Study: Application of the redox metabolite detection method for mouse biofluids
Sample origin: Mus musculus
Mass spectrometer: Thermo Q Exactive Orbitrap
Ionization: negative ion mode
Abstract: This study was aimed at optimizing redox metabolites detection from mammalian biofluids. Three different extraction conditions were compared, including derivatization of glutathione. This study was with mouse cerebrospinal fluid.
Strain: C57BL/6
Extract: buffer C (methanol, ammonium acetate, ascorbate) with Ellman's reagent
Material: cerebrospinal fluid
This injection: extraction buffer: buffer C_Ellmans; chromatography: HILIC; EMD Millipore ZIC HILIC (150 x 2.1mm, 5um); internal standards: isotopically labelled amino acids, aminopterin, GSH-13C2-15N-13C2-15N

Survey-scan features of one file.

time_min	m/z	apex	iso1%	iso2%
7.83	531.943	8.7e4	-	-
7.83	398.956	8.5e4	-	-
7.83	381.982	4.4e4	-	-
7.83	277.944	3.9e4	-	-
7.83	408.047	3.6e4	-	-
7.84	103.004	5.8e5	-	-
7.84	321.985	1.8e5	-	-
7.84	148.994	1.0e5	-	-
7.84	364.991	9.5e4	-	-
7.84	153.992	6.4e4	-	-
7.84	154.985	6.2e4	-	-
7.84	124.994	4.8e4	-	-
7.84	220.147	4.4e4	-	-
7.84	168.984	4.3e4	-	-
7.84	196.025	4.3e4	-	-
7.84	266.998	4.1e4	-	-
7.84	222.981	4.0e4	-	-
7.84	226.938	4.0e4	-	-
7.84	381.970	3.9e4	-	-
7.84	239.202	3.6e4	-	-
7.84	113.061	3.5e4	-	-
7.86	247.994	2.6e5	9	33
7.86	406.965	8.7e4	-	-
7.86	307.950	5.5e4	-	-
7.86	234.062	4.5e4	-	-
7.89	117.019	3.4e5	-	-
7.89	135.045	3.9e4	-	-
7.91	380.986	1.9e5	13	-
7.91	305.953	7.5e4	-	-
7.91	376.008	5.4e4	-	-
7.91	374.010	5.4e4	-	-
7.91	359.048	1.1e5	18	-
7.91	330.060	1.1e5	-	-
7.91	144.030	5.2e4	-	-
7.91	345.027	5.1e4	-	-
7.91	138.875	4.7e4	-	-
7.91	226.987	4.0e4	-	-
7.91	74.962	3.8e4	-	-
7.91	332.057	3.5e4	-	-
7.91	185.987	3.5e4	-	-
7.94	172.025	8.2e4	-	-
7.94	294.083	6.8e4	-	-
7.94	220.984	5.2e4	-	-
7.94	200.174	4.7e4	-	-
7.96	275.013	6.5e4	-	-
7.96	228.000	8.0e5	-	-
7.96	136.033	6.6e5	-	-
7.96	426.938	5.8e5	-	-
7.96	337.059	4.7e5	10	5
7.96	363.038	3.9e5	13	7
7.96	306.052	3.2e5	-	-
7.96	355.052	2.7e5	19	-
7.96	792.940	2.6e5	-	-
7.96	332.063	2.1e5	-	-
7.96	586.993	2.0e5	20	-
7.96	260.993	1.7e5	-	-
7.96	276.988	1.7e5	-	-
7.96	229.987	1.5e5	-	-
7.96	362.994	1.4e5	-	-
7.96	160.992	1.4e5	-	-
7.96	381.049	1.2e5	-	-
7.96	336.062	1.2e5	-	-
7.96	317.032	1.2e5	-	-
7.96	362.042	1.0e5	-	-
7.96	124.988	1.0e5	-	-
7.96	364.991	9.0e4	-	-
7.96	428.933	8.8e4	-	-
7.96	350.976	8.7e4	-	-
7.96	416.947	8.6e4	-	-
7.96	362.054	8.6e4	-	-
7.96	246.020	7.3e4	-	-
7.96	584.977	7.0e4	-	-
7.96	302.052	6.8e4	-	-
7.96	226.985	6.3e4	-	-
7.96	169.026	6.2e4	-	-
7.96	422.996	6.1e4	-	-
7.96	263.058	5.6e4	-	-
7.96	321.985	5.4e4	-	-
7.96	288.957	5.3e4	-	-
7.96	379.069	5.1e4	-	-
7.96	184.961	5.0e4	-	-
7.96	351.074	4.8e4	-	-
7.96	625.952	4.7e4	-	-
7.96	377.059	4.4e4	-	-
7.96	353.975	3.5e4	-	-
7.98	331.053	4.7e4	-	-
7.98	377.034	3.6e4	-	-
7.99	226.013	7.4e5	9	-
7.99	101.024	4.9e5	-	-
7.99	244.023	2.1e5	-	-
7.99	154.999	1.7e5	-	-
7.99	578.950	9.5e4	-	-
7.99	168.024	5.7e4	-	-
7.99	136.878	5.0e4	-	-
7.99	109.041	4.9e4	-	-
7.99	227.071	4.5e4	-	-
7.99	173.082	4.4e4	-	-
8.01	201.052	6.6e5	10	-
8.01	146.018	4.6e5	-	-
8.01	229.997	2.6e5	-	-
